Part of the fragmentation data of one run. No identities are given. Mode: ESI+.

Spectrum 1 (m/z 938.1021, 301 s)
105.0324/0.17
116.1064/0.33
165.0535/0.13
182.0807/1.00
183.0834/0.23
234.1478/0.15
280.1521/0.72
281.1537/0.15
544.2454/0.65
545.2482/0.13

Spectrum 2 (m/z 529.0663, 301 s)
135.0553/0.61
147.0521/1.00
161.0737/0.50
163.1189/0.54
189.1008/0.68
217.0990/0.70
218.1005/0.55
244.1065/0.87
308.1785/0.89
336.1731/0.83

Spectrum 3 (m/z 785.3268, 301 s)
135.1174/0.09
147.1157/0.05
161.1315/0.19
195.1406/0.05
221.1522/0.08
247.1684/0.05
275.1997/0.08
339.2661/0.05
357.2782/1.00
358.2815/0.24

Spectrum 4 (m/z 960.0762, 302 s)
302.1378/0.32
335.0944/0.23
544.2418/0.22
545.2457/0.27
549.2091/0.24
566.2353/0.39
567.2344/0.26
568.2280/0.32
681.2496/1.00
682.2516/0.47

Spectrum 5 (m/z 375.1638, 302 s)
107.0850/0.51
133.1018/0.80
135.1167/0.45
147.1171/1.00
149.1311/0.42
159.1148/0.70
161.1332/0.72
167.1020/0.43
215.1802/0.42
357.2787/0.56

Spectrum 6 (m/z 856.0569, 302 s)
205.1610/0.06
208.2198/0.06
262.0858/0.06
277.1535/0.09
464.6617/0.05
477.6956/0.05
543.2201/0.68
544.2412/1.00
545.2448/0.41
546.2433/0.11

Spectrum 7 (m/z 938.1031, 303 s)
116.1061/0.23
182.0798/0.50
277.1538/0.21
280.1570/0.42
281.1563/0.22
311.1711/0.20
543.2213/0.73
544.2372/1.00
545.2393/0.54
546.2385/0.25

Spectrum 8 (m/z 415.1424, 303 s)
109.1081/0.35
135.1121/0.33
167.0601/0.33
214.0470/0.34
218.0623/0.86
231.0812/0.34
246.0584/0.36
289.8116/0.33
354.0643/0.33
413.1514/1.00

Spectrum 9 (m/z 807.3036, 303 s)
135.0047/0.13
182.0780/0.16
413.1448/0.57
414.1546/0.24
415.1470/0.12
415.2781/1.00
416.2779/0.36
417.2419/0.12
417.2981/0.12
431.2474/0.19

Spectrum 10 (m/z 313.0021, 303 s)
132.0558/0.36
181.0614/0.49
227.0593/0.32
252.0744/0.27
255.0625/0.26
270.0801/0.28
270.3326/0.24
297.0720/0.23
298.0854/1.00
299.0813/0.25

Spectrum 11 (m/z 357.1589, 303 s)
105.0690/0.49
107.0850/0.40
119.0857/0.95
121.1003/0.59
133.1002/0.63
135.1166/0.95
147.1153/0.80
159.1146/0.34
161.1320/1.00
189.1622/0.32

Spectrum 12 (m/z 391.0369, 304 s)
192.0650/0.72
193.0693/0.12
206.0817/0.08
220.0429/0.10
235.0624/0.10
246.1114/0.08
250.0922/0.08
278.0833/1.00
279.0842/0.20
280.0899/0.12

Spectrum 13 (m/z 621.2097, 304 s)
230.2508/0.93
273.1607/0.93
344.8042/0.95
398.1358/0.86
414.1591/0.84
487.3266/1.00
515.1962/0.84
546.4291/0.93
578.2076/0.93
578.6432/0.86

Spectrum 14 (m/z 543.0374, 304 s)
262.0814/0.88
277.1512/1.00
287.0938/0.74
332.1609/0.70
390.1621/0.61
413.1461/0.76
453.5273/0.61
499.1993/0.77
514.1876/0.58
528.2071/0.73

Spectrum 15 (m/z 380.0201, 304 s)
135.0429/0.11
200.0448/0.09
204.0080/0.12
213.0923/0.15
226.0643/0.15
254.0600/0.15
269.0802/1.00
270.0799/0.15
271.0865/0.18
276.2020/0.10

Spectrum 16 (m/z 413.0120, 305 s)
127.0724/0.69
161.0693/1.00
174.0909/0.71
192.0622/0.71
222.1826/0.82
228.0700/0.82
245.0270/0.76
246.1467/0.82
272.0170/0.81
297.0216/0.76

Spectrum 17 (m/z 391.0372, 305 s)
192.0645/0.55
193.0679/0.06
206.0820/0.06
209.0246/0.07
235.0675/0.08
246.1095/0.06
250.0870/0.06
278.0839/1.00
279.0869/0.11
280.0857/0.06

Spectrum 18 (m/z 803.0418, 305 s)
107.9668/0.03
213.0695/0.03
336.8962/0.04
412.3946/0.03
413.0537/0.05
413.1481/1.00
414.0791/0.04
414.1490/0.49
415.1526/0.13
432.1664/0.03

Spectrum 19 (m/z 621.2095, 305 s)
123.0815/0.76
229.1336/0.65
232.1047/0.70
296.7850/0.71
339.0516/0.63
383.2071/0.86
431.2707/0.87
469.9834/1.00
544.1559/0.70
621.2131/0.68

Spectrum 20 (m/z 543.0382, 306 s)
116.0978/0.83
238.8726/0.93
249.9993/0.74
269.0707/0.81
271.0822/1.00
319.1270/0.78
336.1335/0.93
413.1283/0.98
415.1557/0.76
483.1755/1.00

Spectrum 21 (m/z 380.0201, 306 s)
131.0813/0.33
165.0696/0.32
189.0991/0.42
198.0622/0.33
200.0728/0.36
227.0775/0.35
246.9123/0.38
255.0661/0.39
269.0844/1.00
281.1489/0.34

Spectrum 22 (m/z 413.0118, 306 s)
97.0633/0.77
109.1017/0.84
144.0783/0.82
168.0439/0.85
212.9801/0.82
225.9839/0.85
239.0816/0.85
241.0985/0.82
328.0416/0.94
340.9964/1.00

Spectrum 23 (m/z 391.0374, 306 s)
148.0370/0.05
192.0631/0.54
193.0692/0.05
209.0241/0.05
234.0545/0.04
246.1118/0.09
250.0873/0.07
278.0822/1.00
279.0865/0.11
280.0789/0.06

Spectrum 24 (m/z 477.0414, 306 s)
130.0648/0.75
143.0716/0.44
144.0795/0.47
146.0584/0.39
168.0834/0.30
185.1081/0.38
188.0694/0.59
189.0880/0.56
217.0863/0.68
219.0999/1.00

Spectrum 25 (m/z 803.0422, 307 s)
143.0791/0.06
230.9869/0.06
233.2702/0.06
327.9118/0.06
411.6549/0.09
413.1481/1.00
414.1566/0.41
415.1511/0.16
416.7546/0.07
504.1018/0.06

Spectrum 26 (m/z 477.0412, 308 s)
118.0641/0.28
130.0637/1.00
146.0583/0.25
159.0924/0.36
185.1036/0.55
188.0745/0.58
189.0765/0.31
217.0814/0.80
219.0996/0.87
245.1147/0.56

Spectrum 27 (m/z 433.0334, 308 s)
120.0813/0.92
175.1165/0.49
184.0318/0.36
215.0942/0.42
222.9040/0.40
243.1001/1.00
262.0682/0.37
269.1359/0.40
291.8680/0.42
420.2605/0.39

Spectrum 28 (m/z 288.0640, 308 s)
100.0568/0.17
103.0572/0.20
112.9541/0.21
121.0715/0.19
135.0427/1.00
136.0448/0.17
138.0931/0.58
149.0150/0.16
186.1004/0.17
231.0355/0.20

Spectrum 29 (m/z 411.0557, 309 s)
131.8573/0.30
144.1006/0.66
155.0142/0.56
156.0219/0.41
162.0991/0.31
184.0413/0.61
197.1222/0.33
240.1041/1.00
302.1442/0.38
409.2563/0.32

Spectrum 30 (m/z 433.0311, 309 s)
121.0979/0.83
132.0837/0.69
146.0923/0.66
169.0699/0.70
190.9621/0.58
215.1081/0.67
225.0906/0.75
243.1118/0.72
262.0942/1.00
280.1021/0.72

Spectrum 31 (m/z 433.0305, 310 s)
155.0667/0.56
172.0957/0.56
180.1592/0.67
193.0498/0.51
209.0799/0.68
232.9394/0.52
262.0846/1.00
264.0796/0.54
297.1178/0.73
298.0757/0.52

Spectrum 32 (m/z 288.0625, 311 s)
111.0039/0.12
113.0578/0.14
119.1435/0.13
131.0495/0.14
133.0576/0.13
133.0989/0.13
135.0428/1.00
136.0473/0.15
138.0919/0.58
177.0922/0.12

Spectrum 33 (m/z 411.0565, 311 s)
105.8501/0.39
136.0635/0.36
139.0185/0.43
140.8809/0.41
144.1019/0.81
145.1000/0.35
155.0155/1.00
184.0426/0.89
209.1225/0.36
240.1048/0.54

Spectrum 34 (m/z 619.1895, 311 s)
243.0063/0.75
270.0348/0.93
305.0886/0.88
335.1419/0.86
363.1888/1.00
397.1118/0.84
431.1924/0.82
433.1328/0.93
490.9711/1.00
545.0341/0.71

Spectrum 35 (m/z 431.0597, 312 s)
150.0576/0.63
153.0150/0.85
153.0732/0.50
178.0507/1.00
184.0978/0.67
193.0701/0.64
194.0748/0.73
209.0781/0.73
219.1075/0.49
262.0632/0.62

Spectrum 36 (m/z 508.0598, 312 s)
130.0649/0.53
196.1010/0.56
215.0469/0.48
264.0054/0.47
278.0940/0.56
349.9568/0.57
406.0659/0.54
431.2016/1.00
486.1390/0.53
505.3200/0.99

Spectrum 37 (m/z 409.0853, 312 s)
144.0794/0.35
185.1067/0.78
186.1030/0.14
211.0892/0.13
239.1529/0.14
282.1589/0.42
283.1616/0.17
310.1559/1.00
311.1563/0.28
312.1585/0.13

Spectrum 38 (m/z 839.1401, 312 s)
211.9962/0.02
340.2809/0.02
370.3204/0.02
431.0273/0.02
431.2035/1.00
432.2070/0.36
433.2090/0.11
434.2004/0.03
449.2103/0.02

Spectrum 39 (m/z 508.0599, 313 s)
237.1473/0.64
262.0654/0.60
292.8213/0.71
325.0572/0.51
389.6552/0.48
431.2043/1.00
432.2067/0.50
437.2411/0.54
487.2564/0.53
497.6753/0.48

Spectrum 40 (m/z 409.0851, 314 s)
144.0802/0.57
185.1062/0.74
186.1077/0.13
197.1329/0.10
211.0853/0.14
213.1010/0.17
282.1590/0.40
283.1625/0.15
310.1527/1.00
311.1548/0.26

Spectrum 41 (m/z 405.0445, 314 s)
115.0526/0.06
117.0672/0.08
143.0733/0.15
144.0799/1.00
145.0835/0.14
156.0793/0.07
177.0556/0.05
205.0845/0.16
217.0851/0.06
310.1516/0.08

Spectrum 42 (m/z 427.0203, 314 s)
100.0768/0.71
146.8198/0.71
162.0840/0.77
178.0445/0.69
227.0718/0.63
262.0622/0.69
344.0987/0.77
350.0685/0.85
385.1815/0.67
416.1919/1.00

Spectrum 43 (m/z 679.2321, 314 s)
273.1115/0.75
331.1896/0.75
360.1270/0.86
406.1862/0.70
431.2071/1.00
436.9398/0.70
454.1507/0.73
506.1158/0.78
530.2215/0.71
556.4824/0.76

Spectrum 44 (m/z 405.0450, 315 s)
103.0559/0.03
117.0701/0.06
143.0714/0.17
144.0799/1.00
145.0845/0.16
156.0809/0.03
189.0904/0.03
204.0734/0.05
205.0832/0.09
310.1527/0.04

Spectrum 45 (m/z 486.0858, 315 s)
95.0852/0.46
180.1008/0.52
198.1099/0.80
233.0805/0.75
245.0790/0.75
329.1337/0.70
346.1661/0.80
384.1786/1.00
440.2405/0.74
441.2419/0.45

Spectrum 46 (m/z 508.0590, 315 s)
95.0523/0.42
143.0721/0.39
144.8919/0.40
201.0706/0.40
309.1317/0.43
350.8803/0.38
431.2057/1.00
432.1970/0.46
432.2508/0.55
437.2308/0.93

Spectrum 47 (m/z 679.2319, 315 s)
107.9655/0.92
145.0812/0.94
372.6561/1.00
425.5241/0.90
460.8337/0.87
463.1481/0.87
495.8295/0.85
611.3562/0.96
638.6111/0.94
673.1720/0.94

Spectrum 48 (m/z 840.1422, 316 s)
330.0999/0.16
359.1490/0.14
366.9801/0.13
405.1765/0.13
431.2046/1.00
432.2054/0.41
433.2193/0.19
434.1937/0.18
565.1259/0.14
611.1102/0.16

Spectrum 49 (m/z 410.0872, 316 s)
121.0738/0.33
140.8194/0.31
144.0817/0.85
145.0845/0.36
156.9484/0.26
185.1020/0.56
198.1238/0.26
282.1557/1.00
310.1519/0.76
311.1599/0.47

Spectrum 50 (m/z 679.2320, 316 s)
105.0754/0.78
156.9508/0.80
187.0328/0.93
219.9512/0.82
225.9841/0.82
487.2863/0.82
565.1539/0.78
597.6155/0.85
605.1416/0.87
606.0183/1.00

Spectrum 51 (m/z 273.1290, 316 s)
105.0705/0.75
107.0851/0.49
121.0995/0.43
133.1034/0.55
143.0847/0.45
145.1009/0.56
147.1147/1.00
159.1199/0.41
161.1323/0.47
185.1304/0.37

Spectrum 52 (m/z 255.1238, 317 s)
105.0681/0.50
107.0872/0.44
117.0669/0.43
133.1064/0.39
143.0862/0.55
145.0989/0.81
147.1167/1.00
153.0409/0.36
165.0926/0.38
199.1436/0.48

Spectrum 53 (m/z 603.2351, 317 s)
146.0801/0.05
174.0960/0.05
313.2096/1.00
314.2173/0.37
315.2137/0.07
322.8821/0.05
331.2225/0.26
332.2270/0.16
473.8225/0.06
594.3019/0.05

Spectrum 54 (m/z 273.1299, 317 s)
105.0707/1.00
107.0855/0.31
117.0669/0.28
119.0842/0.36
130.0755/0.28
145.1005/0.76
147.1157/0.82
159.1167/0.53
161.1325/0.29
255.2068/0.37

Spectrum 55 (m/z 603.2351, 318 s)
149.1341/0.05
259.0900/0.05
313.2122/1.00
314.2134/0.31
331.2238/0.40
332.2272/0.10
333.2242/0.08
464.8457/0.05
464.9787/0.05
521.1390/0.05

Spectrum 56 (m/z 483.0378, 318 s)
137.9083/0.61
181.1060/0.64
241.0962/0.66
265.0506/0.68
332.9482/0.63
384.8803/0.67
409.7354/0.75
441.2413/0.62
469.1825/1.00
477.8516/0.59

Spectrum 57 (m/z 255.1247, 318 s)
105.0680/0.52
119.0824/0.50
128.0592/0.66
131.0864/0.43
143.0849/0.48
145.0985/0.47
147.1156/0.45
159.1196/1.00
185.1306/0.53
187.1456/0.53

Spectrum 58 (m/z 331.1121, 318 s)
123.1164/0.25
135.1154/0.34
145.1005/0.71
147.1153/0.39
159.1156/0.25
161.1332/0.23
199.1459/0.31
255.2100/1.00
256.2143/0.26
273.2140/0.25

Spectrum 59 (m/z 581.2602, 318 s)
135.1159/0.27
145.0999/0.34
147.1177/0.62
159.1162/0.26
161.1339/0.35
255.2081/1.00
256.2126/0.34
257.2129/0.25
273.2205/0.75
274.2264/0.35

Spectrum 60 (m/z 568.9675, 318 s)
184.0629/0.41
218.0943/0.33
242.0326/0.41
252.0608/0.57
264.0535/0.35
270.0356/0.36
411.0866/0.54
413.0891/0.38
454.0909/1.00
456.0888/0.40

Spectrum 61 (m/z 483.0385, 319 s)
105.1021/0.39
241.1694/0.46
243.1877/0.58
250.0090/0.29
257.1377/0.29
356.1602/0.37
431.2663/0.31
467.1369/0.33
468.3174/1.00
470.3304/0.31

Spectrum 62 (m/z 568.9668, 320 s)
184.1194/1.00
218.1644/0.64
264.1365/0.93
269.8452/0.64
376.2948/0.58
411.2218/0.84
413.2190/0.60
454.2299/0.86
456.2383/0.95
483.3523/0.87

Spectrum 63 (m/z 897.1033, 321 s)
437.4672/1.00
438.4699/0.29
439.4719/0.04
483.5022/0.12
484.5056/0.04

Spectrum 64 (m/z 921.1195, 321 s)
105.1354/1.00
106.1400/0.20
284.3174/0.34
310.3125/0.18
312.3293/0.47
313.3344/0.18
355.3618/0.34
416.4578/0.61
461.5070/0.76
462.5075/0.39

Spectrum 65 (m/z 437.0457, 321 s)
105.1344/0.68
117.0071/0.55
176.1610/0.68
180.1042/0.59
259.2576/0.61
271.1873/0.57
273.2930/0.83
278.9235/0.54
303.3112/1.00
330.3403/0.54

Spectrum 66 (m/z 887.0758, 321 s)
323.8161/0.06
429.4063/0.09
480.4949/0.17
481.4917/0.08
483.5028/1.00
484.5007/0.39
485.5119/0.09
489.5081/0.10
499.5355/0.07
518.4988/0.07

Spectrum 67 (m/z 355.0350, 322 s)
129.1102/0.05
133.0698/0.06
147.0898/0.07
157.1117/0.06
158.1206/0.08
163.0896/0.20
185.1159/0.15
199.1355/0.05
217.1537/1.00
218.1573/0.10

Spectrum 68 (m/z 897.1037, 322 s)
437.3290/1.00
438.3320/0.34
439.3347/0.04
483.3505/0.10
484.3531/0.04

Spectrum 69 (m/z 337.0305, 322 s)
129.1072/0.36
133.0636/0.19
157.1108/0.29
161.1427/0.27
163.0869/0.24
175.0908/0.22
175.1277/0.18
185.1188/0.38
199.1419/0.32
217.1533/1.00

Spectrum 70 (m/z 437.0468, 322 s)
105.1049/1.00
166.0230/0.46
177.0629/0.58
178.8846/0.52
246.1740/0.52
262.1408/0.49
265.1564/0.50
266.1427/0.53
318.1508/0.51
390.2212/0.51

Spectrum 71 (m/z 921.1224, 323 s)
105.1020/1.00
284.2304/0.40
310.2171/0.29
312.2265/0.46
355.2482/0.32
356.2456/0.18
416.3206/0.52
461.3611/0.72
462.3602/0.29
484.3493/0.29

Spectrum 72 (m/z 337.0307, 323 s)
105.0368/0.21
146.0716/0.19
147.0417/0.32
163.0376/0.42
174.0648/0.28
177.0554/0.23
185.0600/0.32
217.0847/1.00
218.0905/0.21
258.0470/0.22

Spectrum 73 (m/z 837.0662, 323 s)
242.1013/0.03
305.9410/0.03
381.2581/0.03
388.7286/0.03
432.2016/0.03
482.0905/0.03
483.1991/1.00
484.2028/0.40
485.2025/0.11
533.0986/0.03

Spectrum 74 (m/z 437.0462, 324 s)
97.0047/0.66
101.9511/1.00
137.0800/0.69
161.0872/0.92
182.0852/0.60
243.0343/0.60
264.0539/0.68
276.0235/0.61
323.0580/0.61
342.0933/0.69

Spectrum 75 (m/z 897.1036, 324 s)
376.4583/0.07
381.7363/0.08
437.1928/1.00
438.1952/0.36
439.2025/0.14
439.2383/0.07
483.1972/0.31
484.2001/0.17
485.2054/0.09
732.5737/0.07

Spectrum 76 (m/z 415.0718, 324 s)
104.0661/0.14
107.0895/0.16
117.0822/0.15
119.0002/0.13
119.0845/1.00
120.0904/0.14
133.0600/0.13
218.0930/0.16
286.0157/0.13
290.9138/0.13

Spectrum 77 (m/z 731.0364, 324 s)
294.9299/0.34
377.1377/1.00
378.1367/0.45
379.1414/0.49
393.1084/0.36
402.0453/0.36
478.1263/0.34
483.2070/0.49
531.2666/0.34
565.1476/0.39

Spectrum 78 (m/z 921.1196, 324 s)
135.0024/0.28
156.9586/0.37
203.0796/0.28
326.6667/0.27
438.2137/0.34
483.2069/0.32
566.1347/0.26
658.0101/0.27
677.9593/0.45
789.9913/1.00

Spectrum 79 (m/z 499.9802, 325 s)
125.0148/0.25
130.0645/0.13
131.0739/0.38
154.0420/0.15
166.0416/0.79
168.0384/0.21
205.0485/1.00
217.0496/0.22
245.0443/0.22
444.0849/0.18

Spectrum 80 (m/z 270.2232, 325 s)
94.9826/0.35
97.0596/0.29
105.0735/0.31
131.0473/0.28
143.0033/0.24
147.0403/0.41
148.0450/0.25
158.1889/1.00
170.0913/0.27
175.0362/0.30

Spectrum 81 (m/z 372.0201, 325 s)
100.9748/0.18
108.0505/0.19
132.0426/0.19
136.0774/0.94
153.0166/1.00
165.0196/0.20
209.0813/0.48
221.0848/0.27
255.2287/0.24
288.0660/0.20

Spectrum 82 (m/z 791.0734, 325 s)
187.1094/0.31
203.0541/0.38
224.0260/0.31
303.1209/0.47
323.1332/0.32
363.7393/0.32
437.1980/1.00
438.2052/0.57
483.2143/0.38
602.8292/0.35

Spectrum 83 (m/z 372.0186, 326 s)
109.0634/0.16
136.0746/0.99
137.0767/0.14
153.0184/1.00
164.0663/0.36
165.0160/0.31
191.0690/0.22
193.0115/0.25
209.0797/0.27
255.2290/0.19

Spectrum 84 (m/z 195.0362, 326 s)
95.0465/0.43
107.9533/0.33
121.0320/1.00
122.0328/0.50
123.0816/0.51
146.0226/0.48
149.0598/0.54
150.0563/0.36
167.0704/0.38
168.0700/0.14

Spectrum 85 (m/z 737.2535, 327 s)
225.0191/0.86
234.9609/1.00
259.1224/0.76
294.9641/0.81
351.0336/0.93
540.5366/0.85
545.1738/0.76
561.7062/0.74
632.9109/0.72
636.8727/0.98

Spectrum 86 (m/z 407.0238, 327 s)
115.0410/0.22
121.0652/0.23
168.0391/0.27
190.0474/1.00
208.0583/0.38
209.0564/0.25
246.0208/0.23
260.0967/0.32
262.1041/0.30
278.0838/0.36

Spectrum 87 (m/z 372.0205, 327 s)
105.0345/0.23
119.0491/0.71
129.0694/0.40
133.0283/0.48
136.0749/0.44
147.0444/0.62
153.0182/0.57
163.0375/0.81
209.0788/0.23
217.0849/1.00

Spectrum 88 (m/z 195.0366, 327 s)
95.0499/1.00
95.0699/0.34
111.8675/0.42
121.0275/0.81
123.0794/0.36
149.0609/0.47
150.0544/0.29
167.0729/0.23

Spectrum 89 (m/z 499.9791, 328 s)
125.0157/0.22
131.0748/0.25
166.0413/0.65
168.0378/0.36
169.0182/0.26
189.0540/0.25
205.0487/1.00
206.0538/0.39
245.0422/0.31
444.0806/0.42

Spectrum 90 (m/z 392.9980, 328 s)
105.0333/0.17
133.0276/0.48
149.0225/0.09
163.0392/1.00
164.0411/0.10
181.0500/0.15
213.0537/0.13
306.0829/0.25
307.0959/0.10
307.1536/0.09

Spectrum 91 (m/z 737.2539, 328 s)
128.9573/0.62
163.0457/0.85
181.1678/0.53
181.9402/0.49
305.0747/1.00
362.2527/0.50
403.0155/0.50
518.0280/0.50
609.1540/0.51
662.2747/0.49

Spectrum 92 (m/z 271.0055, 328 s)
128.9460/0.23
129.0325/0.25
130.0376/0.24
147.0438/1.00
156.9760/0.32
172.9898/0.23
175.0400/0.20
203.0312/0.80
204.0336/0.37
227.0387/0.27

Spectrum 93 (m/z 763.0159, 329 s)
163.0385/0.22
164.0382/0.03
233.0791/0.04
283.0942/0.12
284.0995/0.04
305.0766/0.54
306.0841/1.00
307.0866/0.17
338.0710/0.08
393.1307/0.05

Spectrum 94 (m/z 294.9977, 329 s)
105.0325/0.46
108.0399/0.38
119.0479/0.87
147.0405/1.00
158.0323/0.33
162.0279/0.49
175.0409/0.89
176.0367/0.41
188.0221/0.53
191.2066/0.46

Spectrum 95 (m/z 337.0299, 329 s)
105.0284/0.35
128.0574/0.38
133.0643/0.37
135.9704/0.25
147.0473/0.43
163.0381/0.25
185.0578/0.32
217.0829/1.00
218.0885/0.34
268.0104/0.26

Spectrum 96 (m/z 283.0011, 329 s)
103.0147/0.18
105.0332/0.38
133.0275/0.56
133.0666/0.19
135.0336/0.20
144.1739/0.16
163.0395/1.00
189.0742/0.17
214.9559/0.14
235.2442/0.15

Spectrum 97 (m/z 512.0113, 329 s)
140.1059/0.85
167.1292/1.00
223.0155/0.36
225.0096/0.37
249.0434/0.25
259.0577/0.30
301.0632/0.38
303.0553/0.46
327.0766/0.82
466.1851/0.33

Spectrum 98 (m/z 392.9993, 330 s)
105.0336/0.17
133.0283/0.32
157.9624/0.07
163.0383/1.00
164.0395/0.14
181.0504/0.11
233.0804/0.10
305.0765/0.19
306.0843/0.18
328.0276/0.06

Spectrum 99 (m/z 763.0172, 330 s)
159.8491/0.05
163.0389/0.17
233.0806/0.07
283.0945/0.12
305.0768/0.88
306.0835/1.00
307.0883/0.16
323.0577/0.08
338.0754/0.17
393.1245/0.08

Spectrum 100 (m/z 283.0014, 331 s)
105.0333/0.42
105.0673/0.16
133.0284/0.68
134.0294/0.16
162.9783/0.19
162.9998/0.15
163.0372/1.00
166.0095/0.20
176.0660/0.19
185.0783/0.26

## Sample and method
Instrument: maXis
Preparation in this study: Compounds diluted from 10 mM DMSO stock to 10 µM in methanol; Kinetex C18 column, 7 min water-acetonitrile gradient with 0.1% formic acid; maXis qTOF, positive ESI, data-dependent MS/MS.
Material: natural product library compound MLS001140379
Run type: standard
Method: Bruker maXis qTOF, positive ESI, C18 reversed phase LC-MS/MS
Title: NIH Natural Products Library
